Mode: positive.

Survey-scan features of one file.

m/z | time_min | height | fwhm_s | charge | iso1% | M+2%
534.470 | 17.44 | 4.8e1 | 10 | - | - | -
736.649 | 17.44 | 4.8e1 | 8 | - | - | -
599.484 | 17.44 | 4.1e1 | 8 | - | - | -
905.447 | 17.44 | 3.4e1 | 3 | - | - | -
845.560 | 17.44 | 2.9e1 | 3 | - | - | -
615.514 | 17.44 | 5.6e1 | 7 | - | - | -
574.487 | 17.44 | 5.2e1 | 8 | - | - | -
833.403 | 17.44 | 4.3e1 | 2 | - | - | -
547.458 | 17.44 | 3.4e1 | 10 | - | - | -
541.508 | 17.44 | 2.7e1 | 3 | - | - | -
802.704 | 17.44 | 2.5e1 | 5 | - | - | -
520.449 | 17.45 | 3.4e1 | 5 | - | - | -
539.491 | 17.46 | 4.1e1 | 5 | - | - | -
419.294 | 17.46 | 3.0e1 | 5 | - | - | -
519.433 | 17.46 | 2.6e1 | 10 | - | - | -
514.497 | 17.46 | 2.6e1 | 13 | - | - | -
170.100 | 17.46 | 1.4e1 | 5 | - | - | -
524.480 | 17.47 | 5.8e1 | 9 | - | - | -
707.627 | 17.47 | 4.6e1 | 5 | - | - | -
701.617 | 17.47 | 3.8e1 | 6 | - | - | -
742.647 | 17.47 | 3.2e1 | 3 | - | - | -
572.471 | 17.47 | 3.0e1 | 4 | - | - | -
729.637 | 17.47 | 2.7e1 | 5 | - | - | -
551.496 | 17.48 | 4.9e1 | 17 | - | - | -
600.508 | 17.48 | 4.9e1 | 4 | - | - | -
572.483 | 17.48 | 3.1e1 | 7 | - | - | -
500.486 | 17.48 | 1.7e1 | 12 | - | - | -
589.500 | 17.49 | 5.1e1 | 16 | - | - | -
601.497 | 17.49 | 5.1e1 | 5 | - | - | -
643.541 | 17.49 | 4.8e1 | 22 | - | - | -
273.164 | 17.49 | 3.9e1 | 5 | - | - | -
478.411 | 17.49 | 1.8e1 | 7 | - | - | -
391.279 | 17.49 | 1.6e1 | 5 | - | - | -
739.683 | 17.49 | 1.5e1 | 4 | - | - | -
362.915 | 17.50 | 4.5e1 | 7 | - | - | -
496.455 | 17.50 | 3.2e1 | 10 | - | - | -
532.449 | 17.50 | 2.9e1 | 5 | - | - | -
681.552 | 17.50 | 2.8e1 | 4 | - | - | -
521.450 | 17.50 | 2.4e1 | 8 | - | - | -
745.574 | 17.50 | 1.8e1 | 4 | - | - | -
657.548 | 17.50 | 4.7e1 | 4 | - | - | -
522.469 | 17.50 | 4.4e1 | 12 | - | - | -
726.648 | 17.50 | 3.5e1 | 7 | - | - | -
487.342 | 17.50 | 2.4e1 | 4 | - | - | -
197.975 | 17.50 | 2.4e1 | 12 | - | - | -
455.298 | 17.50 | 2.2e1 | 2 | - | - | -
581.539 | 17.51 | 5.3e1 | 17 | - | - | -
668.567 | 17.51 | 5.1e1 | 8 | - | - | -
760.672 | 17.51 | 3.8e1 | 6 | - | - | -
752.669 | 17.51 | 3.5e1 | 5 | - | - | -
741.660 | 17.51 | 2.4e1 | 6 | - | - | -
733.596 | 17.51 | 2.4e1 | 4 | - | - | -
705.780 | 17.51 | 2.0e1 | 4 | - | - | -
654.551 | 17.52 | 4.6e1 | 4 | - | - | -
273.157 | 17.52 | 4.2e1 | 7 | - | - | -
546.475 | 17.52 | 3.5e1 | 5 | - | - | -
573.467 | 17.52 | 3.4e1 | 9 | - | - | -
413.248 | 17.52 | 3.3e1 | 2 | - | - | -
419.301 | 17.52 | 3.3e1 | 5 | - | - | -
186.145 | 17.52 | 1.6e1 | 6 | - | - | -
574.494 | 17.53 | 5.9e1 | 7 | - | - | -
626.615 | 17.53 | 3.7e1 | 5 | - | - | -
570.554 | 17.53 | 3.6e1 | 6 | - | - | -
653.525 | 17.53 | 3.1e1 | 5 | - | - | -
504.430 | 17.53 | 1.9e1 | 6 | - | - | -
497.465 | 17.53 | 1.9e1 | 4 | - | - | -
492.423 | 17.53 | 1.9e1 | 3 | - | - | -
1221.658 | 17.53 | 1.6e1 | 5 | - | - | -
569.814 | 17.53 | 1.6e1 | 5 | - | - | -
716.641 | 17.54 | 5.5e1 | 5 | - | - | -
717.631 | 17.54 | 3.4e1 | 6 | - | - | -
559.461 | 17.54 | 2.7e1 | 4 | - | - | -
557.452 | 17.54 | 2.1e1 | 4 | - | - | -
567.522 | 17.55 | 5.7e1 | 7 | - | - | -
553.512 | 17.55 | 5.5e1 | 12 | - | - | -
621.558 | 17.55 | 5.4e1 | 6 | - | - | -
673.586 | 17.55 | 5.2e1 | 6 | - | - | -
698.603 | 17.55 | 4.7e1 | 10 | - | - | -
569.549 | 17.55 | 2.9e1 | 5 | - | - | -
136.025 | 17.55 | 1.2e1 | 5 | - | - | -
682.588 | 17.55 | 6.1e1 | 6 | - | - | -
548.475 | 17.55 | 5.6e1 | 9 | - | - | -
577.501 | 17.55 | 5.0e1 | 5 | - | - | -
560.481 | 17.55 | 4.8e1 | 11 | - | - | -
601.505 | 17.55 | 4.6e1 | 4 | - | - | -
547.463 | 17.55 | 3.1e1 | 6 | - | - | -
102.097 | 17.55 | 2.4e1 | 11 | - | - | -
629.541 | 17.56 | 4.7e1 | 5 | - | - | -
591.512 | 17.56 | 4.6e1 | 4 | - | - | -
526.500 | 17.56 | 4.4e1 | 7 | - | - | -
539.497 | 17.56 | 3.5e1 | 7 | - | - | -
549.491 | 17.56 | 3.4e1 | 5 | - | - | -
537.869 | 17.56 | 2.7e1 | 7 | - | - | -
569.435 | 17.56 | 2.0e1 | 4 | - | - | -
655.543 | 17.57 | 3.3e1 | 3 | - | - | -
304.962 | 17.57 | 2.9e1 | 7 | - | - | -
215.121 | 17.57 | 2.7e1 | 5 | - | - | -
511.459 | 17.57 | 2.4e1 | 5 | - | - | -
614.513 | 17.58 | 4.9e1 | 9 | - | - | -
429.350 | 17.58 | 4.4e1 | 4 | - | - | -
182.192 | 17.58 | 4.4e1 | 7 | - | - | -
599.498 | 17.58 | 4.0e1 | 5 | - | - | -
559.451 | 17.58 | 3.2e1 | 10 | - | - | -
585.469 | 17.58 | 3.1e1 | 6 | - | - | -
556.549 | 17.58 | 2.5e1 | 6 | - | - | -
741.611 | 17.58 | 2.0e1 | 6 | - | - | -
427.270 | 17.58 | 1.3e1 | 7 | - | - | -
744.649 | 17.59 | 4.2e1 | 4 | - | - | -
538.500 | 17.60 | 5.8e1 | 16 | - | - | -
593.548 | 17.60 | 4.8e1 | 7 | - | - | -
102.133 | 17.60 | 3.7e1 | 40 | - | - | -
740.641 | 17.60 | 2.3e1 | 5 | - | - | -
105.961 | 17.61 | 5.6e1 | 4 | - | - | -
687.581 | 17.61 | 3.5e1 | 3 | - | - | -
129.992 | 17.61 | 5.2e1 | 11 | - | - | -
669.560 | 17.61 | 4.9e1 | 10 | - | - | -
441.273 | 17.61 | 4.6e1 | 5 | - | - | -
530.804 | 17.61 | 3.5e1 | 10 | - | - | -
520.452 | 17.61 | 3.4e1 | 4 | - | - | -
546.456 | 17.61 | 2.8e1 | 2 | - | - | -
627.524 | 17.62 | 4.2e1 | 7 | - | - | -
570.547 | 17.62 | 3.4e1 | 5 | - | - | -
584.573 | 17.62 | 2.9e1 | 4 | - | - | -
583.455 | 17.62 | 2.0e1 | 3 | - | - | -
598.803 | 17.62 | 1.5e1 | 4 | - | - | -
579.526 | 17.63 | 5.3e1 | 4 | - | - | -
722.659 | 17.63 | 5.1e1 | 6 | - | - | -
726.626 | 17.63 | 3.1e1 | 6 | - | - | -
555.536 | 17.63 | 2.6e1 | 6 | - | - | -
294.935 | 17.63 | 2.4e1 | 4 | - | - | -
644.553 | 17.64 | 5.6e1 | 4 | - | - | -
526.494 | 17.64 | 4.2e1 | 5 | 1 | 46 | -
672.589 | 17.65 | 5.9e1 | 7 | 1 | 69 | -
645.550 | 17.65 | 5.1e1 | 2 | - | - | -
670.574 | 17.65 | 4.9e1 | 7 | - | - | -
548.483 | 17.65 | 4.8e1 | 5 | - | - | -
710.622 | 17.65 | 4.7e1 | 6 | - | - | -
746.633 | 17.65 | 4.3e1 | 2 | - | - | -
766.689 | 17.65 | 3.3e1 | 6 | - | - | -
599.481 | 17.65 | 3.0e1 | 4 | - | - | -
583.559 | 17.65 | 2.4e1 | 7 | - | - | -
619.535 | 17.66 | 6.0e1 | 4 | - | - | -
1006.686 | 17.66 | 5.0e1 | 4 | - | - | -
671.574 | 17.66 | 4.7e1 | 13 | - | - | -
401.924 | 17.66 | 4.6e1 | 7 | - | - | -
738.651 | 17.66 | 4.0e1 | 10 | - | - | -
1142.620 | 17.66 | 3.6e1 | 4 | - | - | -
909.716 | 17.66 | 3.3e1 | 7 | - | - | -
742.618 | 17.66 | 3.3e1 | 9 | - | - | -
778.693 | 17.66 | 2.5e1 | 4 | - | - | -
1043.714 | 17.66 | 2.3e1 | 2 | - | - | -
975.712 | 17.66 | 2.0e1 | 6 | - | - | -
616.527 | 17.66 | 5.6e1 | 5 | - | - | -
654.567 | 17.66 | 5.1e1 | 6 | - | - | -
698.597 | 17.66 | 4.3e1 | 8 | - | - | -
540.524 | 17.66 | 3.6e1 | 4 | - | - | -
1278.582 | 17.66 | 3.0e1 | 9 | - | - | -
803.712 | 17.66 | 2.9e1 | 5 | - | - | -
1216.661 | 17.66 | 2.4e1 | 3 | - | - | -
754.650 | 17.66 | 2.2e1 | 8 | - | - | -
102.094 | 17.66 | 2.1e1 | 3 | - | - | -
1618.487 | 17.66 | 1.9e1 | 5 | - | - | -
1178.669 | 17.67 | 5.4e1 | 10 | - | - | -
1246.672 | 17.67 | 4.7e1 | 4 | - | - | -
597.572 | 17.67 | 3.2e1 | 4 | - | - | -
549.473 | 17.67 | 3.2e1 | 5 | - | - | -
1221.649 | 17.67 | 3.0e1 | 7 | 1 | 100 | -
939.687 | 17.67 | 2.6e1 | 3 | - | - | -
717.641 | 17.67 | 2.6e1 | 8 | - | - | -
813.655 | 17.67 | 2.3e1 | 3 | - | - | -
821.487 | 17.68 | 6.0e1 | 4 | - | - | -
701.594 | 17.68 | 3.6e1 | 3 | - | - | -
1081.728 | 17.68 | 3.6e1 | 7 | - | - | -
523.454 | 17.68 | 2.5e1 | 3 | - | - | -
702.611 | 17.69 | 6.0e1 | 6 | - | - | -
870.707 | 17.69 | 5.7e1 | 11 | - | - | -
630.539 | 17.69 | 5.7e1 | 4 | - | - | -
945.754 | 17.69 | 5.2e1 | 12 | - | - | -
603.514 | 17.69 | 4.9e1 | 4 | - | - | -
641.538 | 17.69 | 4.9e1 | 5 | - | - | -
1013.744 | 17.69 | 4.4e1 | 5 | - | - | -
1045.694 | 17.69 | 2.4e1 | 5 | - | - | -
1315.638 | 17.69 | 1.6e1 | 6 | - | - | -
682.606 | 17.70 | 5.6e1 | 6 | - | - | -
613.513 | 17.70 | 3.9e1 | 4 | - | - | -
600.514 | 17.70 | 3.7e1 | 5 | - | - | -
611.590 | 17.70 | 3.6e1 | 4 | - | - | -
1382.625 | 17.70 | 3.5e1 | 9 | - | - | -
1278.607 | 17.70 | 3.4e1 | 5 | - | - | -
561.479 | 17.70 | 3.2e1 | 8 | - | - | -
1518.579 | 17.70 | 2.5e1 | 4 | - | - | -
907.749 | 17.70 | 2.1e1 | 5 | - | - | -
1285.663 | 17.70 | 2.0e1 | 6 | - | - | -
514.504 | 17.70 | 1.7e1 | 3 | - | - | -
617.533 | 17.71 | 6.0e1 | 11 | - | - | -
401.917 | 17.71 | 5.6e1 | 9 | - | - | -
574.496 | 17.71 | 4.8e1 | 5 | - | - | -
1149.697 | 17.71 | 2.8e1 | 6 | - | - | -
754.636 | 17.71 | 2.4e1 | 4 | - | - | -
938.696 | 17.72 | 5.9e1 | 10 | - | - | -
